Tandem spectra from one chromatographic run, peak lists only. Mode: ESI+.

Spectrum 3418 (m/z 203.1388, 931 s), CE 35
74.1058 26
157.1904 7
186.1178 100

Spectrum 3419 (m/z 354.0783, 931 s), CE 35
130.1081 4
177.1245 8
207.9947 12
225.0283 100
279.0492 12
336.0590 3

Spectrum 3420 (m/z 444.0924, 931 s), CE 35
211.0143 3
231.1145 1
251.0740 67
314.9298 100
369.0063 7
370.0592 2
380.1734 64
426.1295 4

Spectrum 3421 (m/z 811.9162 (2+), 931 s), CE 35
308.2548 2
456.2671 3
666.4400 16
671.6646 2
680.3109 52
681.0896 18
723.0264 18
727.7873 3
728.6218 4
736.8145 100
737.6221 46
788.5794 27
789.5826 4
793.3721 4
794.0192 7
802.1248 9
994.4650 2
995.4420 4
1065.5555 5
1066.5094 8
1067.5076 3
1164.7174 10
1165.6219 17
1166.5835 7
1167.6899 2
1221.7860 4
1222.6433 7
1223.6338 3

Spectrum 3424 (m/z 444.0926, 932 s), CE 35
211.1264 2
251.1379 62
314.9450 100
368.9882 7
370.0635 1
380.0216 66
425.5163 1
426.2037 3

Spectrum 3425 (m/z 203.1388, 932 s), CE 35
74.1898 25
130.1742 1
157.1301 8
186.0941 100

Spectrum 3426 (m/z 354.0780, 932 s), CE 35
122.0601 1
130.0868 3
177.1275 7
208.0106 11
225.0077 100
279.0201 10
336.0403 3
337.2837 1
338.1050 1

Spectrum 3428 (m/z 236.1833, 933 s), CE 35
151.0394 8
166.0775 100
195.0166 2
208.0210 1
219.2604 1
221.1284 3

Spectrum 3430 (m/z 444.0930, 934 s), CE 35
211.1296 3
251.0757 62
314.9572 100
369.0098 7
370.0555 1
380.0492 64
426.0314 3

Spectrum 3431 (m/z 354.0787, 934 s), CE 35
122.0627 1
130.0797 3
177.0646 8
207.9981 10
225.0776 100
261.0252 1
279.0581 11
336.0042 3
338.0444 2

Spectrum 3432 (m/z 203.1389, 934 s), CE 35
74.1986 26
157.2176 8
186.0926 100

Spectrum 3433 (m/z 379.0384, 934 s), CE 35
309.9897 33
311.0085 100

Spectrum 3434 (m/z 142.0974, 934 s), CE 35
98.0117 100
113.9883 9
124.0905 1

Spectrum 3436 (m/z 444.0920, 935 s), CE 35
211.0464 2
231.0334 1
251.0825 65
314.9935 100
362.1731 1
368.9981 9
370.0978 1
380.0257 62
426.0444 3

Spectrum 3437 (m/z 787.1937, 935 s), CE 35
287.2205 5
449.2152 5
463.1184 6
527.0660 1
580.0345 1
625.0978 100
765.9971 3
769.3182 1
774.5945 2

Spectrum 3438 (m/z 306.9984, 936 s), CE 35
261.0845 2
265.9037 100
288.2458 1
289.1451 1

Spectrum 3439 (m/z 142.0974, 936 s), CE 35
97.9646 100
113.9676 8
124.0991 1

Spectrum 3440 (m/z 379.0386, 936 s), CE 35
309.9558 35
310.9435 100

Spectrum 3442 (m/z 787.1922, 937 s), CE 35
287.1194 6
449.1808 4
463.2256 4
610.7824 1
625.1047 100

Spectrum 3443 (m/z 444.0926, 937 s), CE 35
211.1186 2
251.0896 59
313.0383 2
314.9235 100
369.0464 7
380.0359 54
426.1670 4

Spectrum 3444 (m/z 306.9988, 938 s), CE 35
261.1159 2
265.8799 100
282.8004 1
288.1700 1
289.1175 3

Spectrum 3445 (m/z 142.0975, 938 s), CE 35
98.0740 100
114.0470 7
121.0429 1

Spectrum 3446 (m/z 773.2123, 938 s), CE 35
287.1045 11
449.1091 26
593.2096 1
611.1346 100
735.2228 1

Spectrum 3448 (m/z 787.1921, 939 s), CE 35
449.1954 5
463.1445 4
607.5407 1
610.3630 1
625.0721 100
625.7003 1
754.8975 1
768.7019 1
769.4910 1

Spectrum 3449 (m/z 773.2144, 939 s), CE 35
287.1112 14
449.0538 24
593.2150 2
610.9930 100

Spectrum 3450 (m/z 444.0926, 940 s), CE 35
211.0634 2
231.0590 1
251.1642 57
314.9280 100
361.9817 1
369.0045 6
380.0265 53
426.0779 4

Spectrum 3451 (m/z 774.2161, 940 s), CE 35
287.1117 14
288.0789 3
317.2791 2
325.0129 2
329.3538 1
431.2661 2
449.1196 25
450.0834 19
492.2037 1
557.4748 1
579.9301 1
593.9979 1
595.8240 1
607.7698 3
611.1637 100
612.1882 65
642.7488 2
676.6602 2
682.6960 1
693.1630 2
756.1105 5

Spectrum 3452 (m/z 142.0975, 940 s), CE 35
97.9765 100
113.9834 8
121.3614 2
124.1266 2
130.2921 1
132.6596 3

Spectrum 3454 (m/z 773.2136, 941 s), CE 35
287.0510 12
449.1291 22
611.0372 100

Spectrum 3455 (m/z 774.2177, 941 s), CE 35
287.0309 13
287.9675 5
329.2786 3
358.0711 1
383.0259 1
448.2067 2
449.1750 23
450.0597 13
492.4108 4
523.2583 2
546.1743 1
575.4589 1
576.4055 3
593.4053 3
611.0275 100
612.0551 71
623.3544 2
629.1236 2
644.4842 2
653.9479 2
692.7132 3
693.4707 2
698.1571 4
712.5344 3
719.3610 1
738.3344 1
755.5833 3
756.2918 1

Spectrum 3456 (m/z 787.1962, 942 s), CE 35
299.2186 1
311.2274 1
365.1762 1
426.2171 2
449.3259 4
461.3803 3
463.1196 8
499.7975 2
522.1899 2
543.0552 3
590.2377 4
592.4539 2
623.1609 3
625.1678 100
625.9787 2
641.7068 2
656.5410 2
664.9382 1
690.9416 4
726.0573 2
733.0132 1
751.1301 2
764.0883 2
769.1434 5

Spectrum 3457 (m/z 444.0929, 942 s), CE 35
211.1055 2
251.1518 50
313.0130 2
314.9259 100
369.0107 4
380.0403 42
426.1463 3

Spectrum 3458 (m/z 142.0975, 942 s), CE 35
97.9930 100
113.9668 8
124.0145 2

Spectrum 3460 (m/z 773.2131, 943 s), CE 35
287.0701 13
449.1071 20
593.1491 2
610.9951 100

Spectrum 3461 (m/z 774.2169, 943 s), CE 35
287.1600 9
288.2379 8
317.1422 4
329.1656 1
449.0931 18
450.1947 14
593.2238 4
594.1087 3
611.0516 76
612.0707 100
612.6860 1
684.0002 2
702.5434 2
712.6642 2
717.1933 1
728.6577 2
747.3688 1
756.1091 2

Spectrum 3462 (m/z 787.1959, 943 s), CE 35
287.2849 3
383.1716 2
449.1609 6
463.1544 3
574.4319 1
607.2395 2
625.0580 100
625.8901 2
769.0188 2
769.6206 2

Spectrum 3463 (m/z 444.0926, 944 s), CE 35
211.0555 1
251.0583 56
313.1877 1
314.8920 100
369.0198 5
380.1446 49
426.0459 3

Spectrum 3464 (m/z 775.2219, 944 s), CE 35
286.9463 5
288.1281 5
289.1585 8
312.2350 1
317.0945 1
318.2204 2
431.0853 1
432.2919 1
433.1472 1
449.0125 4
450.1376 10
451.1954 14
491.6973 1
516.7065 3
610.8142 5
612.2127 25
612.9921 100
645.5696 4
652.7801 3
655.3109 2
685.0777 3
701.8517 2
756.9255 2
758.9484 2

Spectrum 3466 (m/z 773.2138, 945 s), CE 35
287.1110 11
431.2677 1
449.0848 21
611.0071 100

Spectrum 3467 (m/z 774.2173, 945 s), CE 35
287.0637 9
288.0975 6
317.0933 2
395.2758 1
419.4061 1
449.0906 19
450.0441 22
457.4625 1
491.2009 1
492.0778 1
545.7077 1
593.8555 1
594.5513 1
611.0439 40
612.0712 100
642.1499 2
715.3481 1
735.2548 3
737.6441 2

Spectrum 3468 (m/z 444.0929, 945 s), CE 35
211.0243 2
251.1335 58
314.9454 100
369.0228 5
380.0186 51
426.2546 2

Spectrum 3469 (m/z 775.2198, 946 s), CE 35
287.0535 7
288.1717 4
289.0750 3
449.1211 10
450.1321 10
451.1425 18
473.2272 2
488.2350 2
526.4070 4
534.1138 1
573.5906 1
593.0853 2
594.3429 1
595.0734 2
611.0715 18
612.3541 48
613.0820 100
628.7497 1
656.7946 2
660.7949 3
692.3865 2
701.9977 5
706.4778 2
719.5681 2
753.8403 1
756.8589 3
757.8812 2
760.7813 2

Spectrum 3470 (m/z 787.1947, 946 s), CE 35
286.9029 2
383.1912 2
426.1167 2
449.1003 2
463.0771 5
498.3531 2
573.2705 2
594.7255 2
602.7311 2
607.1317 7
625.0908 100
640.4037 2
705.8428 3
711.1214 1
719.3884 16
727.0727 2
740.8760 5
751.2473 1
769.1141 5

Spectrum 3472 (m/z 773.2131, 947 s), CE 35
287.0884 10
449.1189 22
593.2240 1
611.0098 100

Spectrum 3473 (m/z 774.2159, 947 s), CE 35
287.1793 11
288.1058 4
311.3611 1
432.3224 2
448.9927 10
450.0023 21
475.4610 1
545.9875 2
560.4119 2
593.2455 3
594.2928 3
611.0514 25
612.1016 100
693.9695 1
757.0132 1
759.9418 2

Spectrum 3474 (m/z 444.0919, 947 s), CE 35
177.2210 1
211.0557 2
251.1017 63
315.0090 100
362.0737 1
369.1394 4
380.1009 54
426.0468 3

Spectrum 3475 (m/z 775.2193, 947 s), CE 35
287.0270 14
289.2441 7
329.0733 2
397.9930 3
449.1802 12
450.1202 10
451.1955 16
576.8204 1
594.2393 2
611.3471 22
612.3561 29
613.0740 100
653.5687 2
671.7151 3
687.8611 5
698.4373 2
701.8817 13
715.3956 1
718.8117 1
738.4146 1
753.2585 1
759.9831 2

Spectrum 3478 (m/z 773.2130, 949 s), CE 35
287.1102 11
449.0744 23
592.9734 1
611.0069 100

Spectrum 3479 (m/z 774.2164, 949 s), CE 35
287.1797 7
288.2341 3
316.8985 1
432.1971 1
449.0082 11
449.9792 16
491.0140 2
515.8576 1
520.0685 1
558.4488 2
593.7590 2
611.0463 28
612.1154 100
685.4123 1
691.7283 3
703.8690 1
728.6438 1
756.1658 2

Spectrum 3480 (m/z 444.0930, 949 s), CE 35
211.0751 2
251.1342 63
314.9203 100
369.0370 5
370.0767 1
380.0492 49
426.1018 4

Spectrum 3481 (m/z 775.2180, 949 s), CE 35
287.1978 8
288.0799 7
289.0440 3
329.1957 1
414.1998 3
431.6981 1
433.2313 1
443.7928 2
449.0763 8
450.2897 15
451.1188 9
493.3148 3
594.3463 2
595.2444 1
596.2201 3
608.1470 1
610.9513 13
612.2318 45
613.1357 100
621.8160 1
651.4827 2
756.9344 8

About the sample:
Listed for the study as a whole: Allium tuberosum, Allium fistulosum x Allium tuberosum, Allium fistulosum, blank sample
MS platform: LTQ-FT (Thermo Fisher Scientific)
Sample: tissue: leaf; cultivar: Nissatonegi; organism: Allium fistulosum
Study: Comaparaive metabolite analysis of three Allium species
